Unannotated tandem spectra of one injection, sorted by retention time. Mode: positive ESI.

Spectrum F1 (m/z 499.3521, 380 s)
104.1093=3
107.0917=3
121.1063=3
123.0488=3
123.1226=2
124.0458=4
126.0260=3
131.0751=4
135.1208=3
145.1055=3
147.1187=3
184.0779=3
185.1386=4
189.1311=3
199.1521=2
208.0684=2
263.2078=2
267.1782=2
333.2439=10
337.2588=3
461.2905=9
461.7902=4
462.2608=3
479.3129=3
496.3236=2
497.1547=2
497.3239=100
497.8049=10

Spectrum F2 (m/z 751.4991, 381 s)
131.0751=40
679.4615=100
680.4678=30
681.4725=10

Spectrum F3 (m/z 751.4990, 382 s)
131.0749=29
132.0772=10
679.4622=100
680.4633=29

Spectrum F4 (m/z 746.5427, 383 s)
103.0802=13
117.0957=11
131.0750=100
132.0782=8
161.1223=3
175.1370=10
176.1413=3
189.1153=15
190.1189=2
233.1782=2
247.1591=9
305.1987=6
679.4573=7
729.5024=2

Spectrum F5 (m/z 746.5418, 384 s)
103.0810=17
117.0954=9
131.0746=100
132.0785=7
175.1380=9
189.1171=17
233.1797=4
247.1581=8
305.2020=3
679.4606=10

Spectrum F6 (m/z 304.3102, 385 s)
91.0593=100
92.0631=7
212.2412=98
213.2450=13

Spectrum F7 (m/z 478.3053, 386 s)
81.0750=5
86.1027=10
95.0904=13
104.1117=28
109.1064=9
121.1062=5
123.1220=7
125.0048=16
133.1058=8
135.1228=8
147.1235=6
149.0995=15
151.0799=6
163.1534=5
175.1156=4
175.1516=5
181.0294=6
184.0771=39
189.1319=8
195.0081=4
240.1019=6
306.2837=28
307.2843=6
337.2781=100
338.2825=29
411.3223=5
439.3139=4
475.2980=6

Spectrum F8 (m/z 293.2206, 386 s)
81.0391=5
81.0772=9
93.0744=8
95.0544=13
105.0758=5
109.1090=6
119.0920=9
133.1068=6
147.1211=7
151.1175=100
152.1198=18
165.1308=7

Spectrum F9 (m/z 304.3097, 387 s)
91.0593=100
92.0632=7
212.2413=92
213.2447=10

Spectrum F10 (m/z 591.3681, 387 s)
86.1022=3
116.0751=6
188.1474=29
189.1507=5
222.1314=56
223.1347=10
229.1591=7
250.1268=2
335.2147=100
336.2182=27
337.2221=3
363.2095=49
364.2126=12
476.2934=8
477.2961=3

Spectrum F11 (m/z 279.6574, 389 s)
79.0594=6
86.1036=13
91.0602=6
93.0758=11
95.0919=9
104.1122=49
107.0910=6
109.1062=6
112.9965=21
118.9252=10
125.0044=26
131.0055=23
136.9364=30
149.0181=11
154.9462=21
162.9522=15
166.0674=6
172.9580=17
180.9619=22
184.0778=100
185.0808=6
190.9668=16
192.9607=5
198.9721=33
199.9772=5
216.9821=19
228.9800=10
240.1019=6

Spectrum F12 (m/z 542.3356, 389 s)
86.1016=7
104.1122=42
105.1154=3
109.1069=2
123.0492=2
125.0045=2
146.9869=19
184.0777=38
185.0817=3
280.1511=3
337.2094=2
337.2769=13
338.2830=4
439.2189=3
473.1997=4
483.2499=100
484.2536=29
485.2542=4
502.3347=3
539.8182=3

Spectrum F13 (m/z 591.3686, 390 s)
104.1114=3
116.0744=5
131.0775=4
132.1077=3
161.1381=5
184.0763=4
188.1479=31
189.1477=4
222.1316=66
223.1309=12
227.1461=3
229.1596=16
245.1555=4
335.2152=100
336.2197=31
337.2213=4
343.1721=6
355.2651=60
356.2743=15
363.2099=49
364.2118=8
373.2763=7
462.2707=5
476.2945=9
477.2898=5
589.3678=5
589.8281=14
591.3718=14

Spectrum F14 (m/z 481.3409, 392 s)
84.0872=11
93.0754=9
104.1135=10
107.0904=10
131.0876=13
145.0891=17
147.1209=18
149.1013=25
149.1352=10
159.1213=14
184.0784=18
189.1242=9
207.1111=10
397.2721=100
398.2800=29
399.2534=14
411.1775=9
411.3324=24
463.2841=42
464.2856=21
465.3041=12
479.3075=19

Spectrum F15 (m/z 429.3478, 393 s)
97.1065=15
107.0904=27
133.1063=28
143.0886=15
145.1062=29
147.1212=22
155.0927=24
159.1223=17
161.1009=16
171.1210=23
173.1007=29
173.1375=15
183.1209=27
195.1216=14
209.1395=29
210.1425=43
211.1506=23
241.1988=15
267.1784=17
353.2504=80
354.2512=15
365.2873=17
393.2819=43
411.2939=100
411.3261=53
412.2909=25
412.3341=22
427.2492=31

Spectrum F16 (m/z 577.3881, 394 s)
97.0693=11
109.0698=14
141.0227=46
142.0260=4
145.1067=4
147.1200=5
149.1008=6
159.0340=11
177.0435=4
185.1377=5
199.1511=3
203.1460=8
217.1636=5
229.1614=5
231.1784=4
239.1830=4
253.1984=6
257.1939=30
258.1966=6
271.2089=18
272.2127=3
299.2407=6
365.3238=16
383.3334=100
384.3370=34
385.3401=4
401.3439=27
402.3468=9

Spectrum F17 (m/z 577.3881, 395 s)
95.0880=6
97.0686=17
109.0695=13
137.1365=5
141.0231=53
142.0265=5
147.1189=5
149.1012=7
159.0344=23
159.1218=6
161.1356=7
185.1375=5
189.1658=5
203.1442=5
217.1637=5
231.1810=8
239.1871=5
253.1956=8
257.1936=30
271.2090=17
299.2422=9
313.2578=5
365.3227=21
383.3331=100
384.3367=32
401.3447=23
402.3506=10
575.3538=6

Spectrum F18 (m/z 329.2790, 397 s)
67.0602=14
79.0594=22
81.0756=72
91.0592=13
93.0753=35
95.0907=100
97.0701=16
105.0748=16
107.0900=31
109.1056=86
119.0905=19
121.1053=54
123.1219=27
131.0916=15
133.1058=28
135.1214=55
137.1352=15
139.1163=12
145.1060=15
147.1220=30
149.1377=24
155.1109=24
159.1214=20
161.1382=27
173.1348=21
243.2144=15
261.2246=40
279.2363=32

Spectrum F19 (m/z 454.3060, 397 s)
95.0911=22
105.0747=12
107.0899=24
109.1063=19
119.0900=17
121.1057=19
123.1210=16
135.1209=31
143.1098=19
145.1052=19
147.1210=32
149.1364=21
159.1228=20
161.1366=17
163.1530=22
173.1360=25
175.1523=22
185.1366=36
187.1516=18
189.1680=16
191.1466=20
199.1514=16
201.1685=24
219.1781=22
245.1914=13
313.2775=100
314.2775=16
437.3454=35

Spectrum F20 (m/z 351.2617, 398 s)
123.0484=100
124.0521=4
137.0650=4
149.0656=4
163.0783=3
305.2501=6
333.2463=18
334.2497=5
349.2404=3

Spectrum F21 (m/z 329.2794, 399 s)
67.0605=16
79.0596=22
81.0757=72
91.0606=16
93.0754=39
95.0901=100
97.1063=14
105.0758=17
107.0903=49
109.1058=82
119.0899=25
121.1062=63
123.1211=27
131.0895=22
133.1060=34
135.1217=43
139.1167=17
145.1059=25
147.1204=24
149.1367=22
155.1098=19
159.1216=15
161.1374=25
173.1214=16
173.1356=14
243.2141=13
261.2254=32
279.2352=30

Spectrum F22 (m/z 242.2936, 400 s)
71.0931=57
85.1062=100
140.0772=29
172.9959=26

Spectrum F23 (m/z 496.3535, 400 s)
86.1015=4
104.1118=24
125.0042=7
184.0774=100
185.0805=6
258.1135=3
313.2769=5
478.3309=4

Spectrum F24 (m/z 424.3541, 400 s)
81.0746=7
83.0907=7
85.0331=100
95.0895=9
97.1072=6
104.1134=8
123.1204=6
129.0765=5
133.1044=8
135.1213=6
144.1063=35
145.1054=15
147.1183=10
149.1024=26
149.1370=5
151.0814=34
151.1157=11
161.1382=6
173.1367=6
175.1536=6
184.0773=6
189.1348=9
191.0368=14
191.1097=12
199.1533=6
203.1465=7
335.1951=6
365.2666=8

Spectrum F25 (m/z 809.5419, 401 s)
131.0745=65
132.0796=26
189.1149=17
351.2550=33
353.2079=23
459.2538=23
483.3068=29
496.3420=23
518.3239=57
737.5033=100
738.5032=38

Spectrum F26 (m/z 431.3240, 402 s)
81.0754=13
97.1058=10
106.0545=70
107.0896=11
109.1065=10
116.0386=19
121.1048=12
123.0483=10
135.1210=13
145.0657=100
145.1046=10
149.1004=50
149.1382=15
159.1192=14
163.0755=25
163.1525=15
175.1158=11
189.1306=29
233.2285=17
251.2395=25
280.2644=51
281.2677=12
308.1527=24
326.2775=18
333.1539=11
351.1645=17
413.3394=11
428.3029=18

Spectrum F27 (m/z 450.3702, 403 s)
69.0749=37
81.0760=57
82.0788=27
85.0337=99
95.0903=77
107.0900=22
109.1060=46
121.1052=44
123.1217=59
133.1039=19
135.1212=38
137.1376=79
138.1408=21
144.1063=100
149.1003=75
149.1364=22
161.1024=19
165.1327=20
175.1167=47
175.1551=28
189.1297=56
241.1531=25
267.1656=20
333.1554=26
335.2263=28
397.3138=21
447.3196=31
448.3436=25

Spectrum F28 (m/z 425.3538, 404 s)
85.0340=4
93.0749=3
95.0900=5
107.0894=2
109.1048=3
121.1069=5
123.1208=7
133.1059=3
147.1219=4
149.1004=100
149.1364=5
150.1048=11
151.0789=5
153.1315=3
175.1154=10
175.1518=3
187.1174=5
188.1261=3
189.1307=30
190.1349=6
191.1100=5
201.1318=3
203.1471=13
215.1489=3
229.1605=3
257.1945=5
335.1919=4
353.2027=4

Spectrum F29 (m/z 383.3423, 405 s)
81.0758=46
93.0750=23
95.0907=41
105.0750=26
107.0902=38
109.1072=37
117.0743=23
119.0901=25
121.1066=37
123.1213=22
131.0906=38
133.1055=62
135.1216=31
143.0894=29
145.1059=90
147.1211=75
149.1373=32
157.1061=100
159.1212=95
161.1370=47
171.1217=22
173.1358=30
185.1363=25
199.1520=34
201.1694=21
213.1671=27
253.2002=23
365.3224=46

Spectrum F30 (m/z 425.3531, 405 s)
85.0331=8
95.0903=6
105.0761=4
107.0909=5
121.1061=6
123.1214=7
133.1078=5
135.1202=6
145.1069=5
147.1230=6
149.1008=100
149.1379=9
150.1034=8
151.0795=5
159.1212=6
175.1157=13
189.1309=50
190.1364=7
191.1123=10
201.1334=6
203.1479=14
215.1451=6
257.1904=3
309.2610=5
310.2628=5
335.1939=4
337.2544=4
355.2650=5

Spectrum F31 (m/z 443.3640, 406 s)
93.0747=3
95.0909=6
107.0884=3
109.1051=6
119.0903=3
121.1061=4
123.1225=5
135.1208=7
145.1047=3
147.1221=6
149.1009=100
149.1384=4
150.1051=11
151.0798=11
159.1230=6
161.1387=3
165.0969=3
173.1382=3
174.1095=7
175.1156=17
175.1520=3
189.1318=73
190.1349=9
191.1102=9
203.1464=18
215.1477=4
338.3470=4
425.3457=4

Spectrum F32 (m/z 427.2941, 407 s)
81.0729=2
95.0908=3
105.0751=3
107.0901=4
109.1059=3
121.1049=3
123.1213=3
133.1061=3
135.1213=5
147.1207=4
149.1003=100
149.1378=4
150.1039=11
151.0815=4
151.1079=3
157.1047=2
159.1213=4
174.1073=3
175.1153=15
187.1503=3
189.1317=42
190.1352=5
201.1301=3
203.1472=18
204.1494=4
215.1460=3
424.3448=2
425.3444=4

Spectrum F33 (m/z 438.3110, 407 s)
84.0878=4
135.1221=5
147.1212=3
149.1010=9
155.0160=4
165.0952=3
189.1312=4
191.1118=4
266.2878=100
267.2911=19
268.2968=3
284.2982=28
285.3063=5
354.1834=2
364.2618=5
420.2852=3

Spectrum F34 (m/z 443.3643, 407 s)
95.0902=4
105.0744=6
107.0906=6
109.1055=4
121.1073=6
123.1217=4
135.1212=8
145.1073=4
147.1216=7
149.1002=100
149.1380=8
150.1046=9
151.0816=11
159.1225=7
161.1381=4
165.0958=4
173.1354=4
175.1165=10
189.1311=49
190.1370=6
191.1105=16
201.1330=4
201.1675=4
203.1457=16
217.1640=4
425.3080=7
425.3461=5
426.3486=4

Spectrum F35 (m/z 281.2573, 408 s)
67.0613=15
69.0767=21
79.0600=27
81.0756=81
83.0909=41
91.0594=27
93.0758=40
95.0904=100
97.0704=17
97.1061=33
105.0745=29
107.0908=49
109.1061=66
111.0840=13
119.0899=44
121.1057=46
123.1216=20
133.1056=63
135.1221=37
137.1000=17
147.1209=44
149.1366=32
161.1364=39
163.1528=25
175.1523=20
189.1669=12
245.2291=15
263.2426=14

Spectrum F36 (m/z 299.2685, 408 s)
67.0599=18
69.0758=19
79.0601=17
81.0754=65
83.0910=43
91.0593=21
93.0752=33
95.0908=100
97.0695=19
97.1061=35
105.0750=23
107.0903=41
109.1059=61
111.1214=14
119.0902=35
121.1057=53
123.1216=21
133.1059=51
135.1212=43
137.1375=11
147.1214=39
149.1367=36
151.1167=12
161.1366=29
163.1523=22
175.1523=21
245.2311=15
263.2410=18

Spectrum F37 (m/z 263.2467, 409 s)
67.0612=13
79.0604=16
81.0758=55
91.0598=13
93.0755=29
95.0575=6
95.0904=100
96.0934=6
97.1065=8
105.0514=12
105.0739=19
107.0906=24
109.0699=8
109.1062=54
119.0897=26
121.1072=28
123.0861=6
123.1238=16
133.1055=19
135.1215=29
137.1382=5
147.1213=25
149.1361=21
151.1540=5
161.1364=14
163.1527=11
175.1545=10
245.2292=29

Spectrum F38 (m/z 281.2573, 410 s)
67.0606=14
69.0761=23
79.0601=23
81.0753=66
83.0912=49
91.0593=28
93.0749=48
95.0907=100
97.0704=15
97.1063=38
105.0748=35
107.0905=46
109.1058=66
111.0853=11
119.0900=39
121.1056=44
123.1219=21
133.1058=55
135.1212=37
137.1003=14
147.1217=44
149.1372=25
151.1164=12
161.1373=28
163.1532=17
175.1534=15
189.1680=11
245.2303=16

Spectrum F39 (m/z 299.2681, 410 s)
67.0602=12
69.0760=22
79.0599=22
81.0754=65
83.0910=45
91.0594=18
93.0751=37
95.0905=100
97.0699=17
97.1063=42
105.0749=28
107.0905=40
109.1058=69
111.0859=13
111.1212=12
119.0901=30
121.1057=50
123.1213=29
133.1060=47
135.1214=42
137.1374=13
147.1214=40
149.1372=33
161.1369=26
163.1529=19
175.1526=17
245.2305=12
263.2410=13

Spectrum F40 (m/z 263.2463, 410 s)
67.0602=19
79.0593=21
81.0755=71
83.0910=7
91.0591=39
93.0751=53
95.0903=100
96.0933=7
97.0709=7
105.0506=7
105.0741=18
107.0907=34
109.1067=59
119.0911=39
121.1058=37
123.1206=19
133.1050=47
135.1216=38
137.1023=7
147.1211=28
149.1372=17
161.1363=23
163.1512=17
165.1663=7
167.1491=7
175.1515=9
219.2158=10
245.2303=25

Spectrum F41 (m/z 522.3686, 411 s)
86.1013=4
104.1119=25
125.0046=5
184.0775=100
185.0809=7
258.1144=3
339.2916=4
504.3467=4

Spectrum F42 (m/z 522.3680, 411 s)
86.1025=5
104.1120=25
125.0054=6
184.0774=100
185.0806=6
258.1120=3
339.2918=4
504.3447=4

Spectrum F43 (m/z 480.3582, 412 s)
86.1017=21
98.9893=3
104.1119=65
105.1145=4
124.0815=5
125.0045=46
131.0753=3
149.1017=5
151.0808=2
165.0962=5
166.0683=7
181.0301=35
182.0349=2
184.0775=100
185.0812=6
240.1035=35
241.1058=3
278.2549=2
293.2747=6
356.1520=5
462.3414=2

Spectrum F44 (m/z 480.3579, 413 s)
86.1014=21
95.0918=4
104.1122=67
105.0748=4
109.1071=4
124.0814=12
125.0050=40
149.0995=5
165.0956=19
166.0680=6
166.0975=4
177.0955=4
181.0301=30
184.0774=100
185.0813=5
189.1280=4
191.1124=5
205.1258=5
231.1414=5
240.1024=32
278.2521=5
293.2733=12
294.2767=4
310.1466=13
356.1523=33
357.1602=7
412.2150=5
425.3506=5

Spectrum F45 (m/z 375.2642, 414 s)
81.0769=2
91.0584=4
95.0897=8
107.0917=5
109.1070=3
123.0487=27
123.0837=6
135.0828=3
135.1187=2
137.0659=3
149.0647=27
150.0710=4
151.0799=100
152.0826=5
163.0792=26
163.1148=3
173.0991=3
177.0944=8
191.1106=21
192.1148=4
193.1615=2
205.1263=8
337.2042=4
355.2251=3
359.2585=8

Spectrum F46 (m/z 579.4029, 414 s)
95.0903=7
121.1052=8
135.1216=10
141.0227=54
145.1048=7
147.1207=11
149.1369=9
159.0333=13
161.1375=10
175.1515=9
179.1831=7
187.1526=13
201.1676=8
203.1843=9
215.1831=8
241.1987=24
255.2146=21
257.2308=7
259.2098=12
273.2256=10
283.2458=8
311.2208=9
367.3390=100
368.3425=31
385.3497=63
386.3530=17
577.3560=9
577.8571=7

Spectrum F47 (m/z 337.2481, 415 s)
109.1048=2
123.0485=100
124.0522=8
137.0638=6
149.0645=4
163.0790=3
277.2199=6
305.2130=15
306.2207=3
319.2010=3

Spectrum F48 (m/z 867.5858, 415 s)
103.0799=17
131.0751=100
132.0775=28
189.1158=24
795.5433=84
796.5481=30
864.6161=20

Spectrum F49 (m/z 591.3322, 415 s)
124.0795=2
180.1058=37
181.1087=4
299.1432=3
301.1578=100
302.1605=19
303.1733=17
304.1771=3
466.2351=11
467.2402=3

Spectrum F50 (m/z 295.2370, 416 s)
67.0599=15
79.0597=29
81.0387=64
81.0748=36
83.0534=20
83.0921=11
91.0597=35
93.0749=41
95.0545=41
95.0908=38
97.0694=15
105.0500=11
105.0749=29
107.0896=48
109.0708=18
109.1046=29
119.0894=28
125.0990=13
133.1054=32
135.1223=12
147.1226=16
149.1380=14
151.1168=100
161.1361=20
165.1315=82
179.1477=19
249.2250=13
277.2198=35

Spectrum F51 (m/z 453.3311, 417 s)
95.0927=9
109.1065=5
115.0415=100
116.0432=6
119.0870=3
121.1066=4
123.0481=9
131.0082=5
133.1054=3
137.0639=15
149.0170=8
161.1347=3
163.0780=4
173.1400=3
198.1313=12
205.1237=4
321.2120=7
337.2080=5
361.2735=26
362.2739=5

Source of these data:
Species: Mus musculus
MS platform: impact
Sample: infection phase: post; time: day 28 post-infection; material: feces; treatment: uninfected control; health: healthy; method: LC-MS C18 positive ESI, maXis Impact; latitude and longitude as deposited: 32.84 N, 117.26 W; extract: 50% methanol
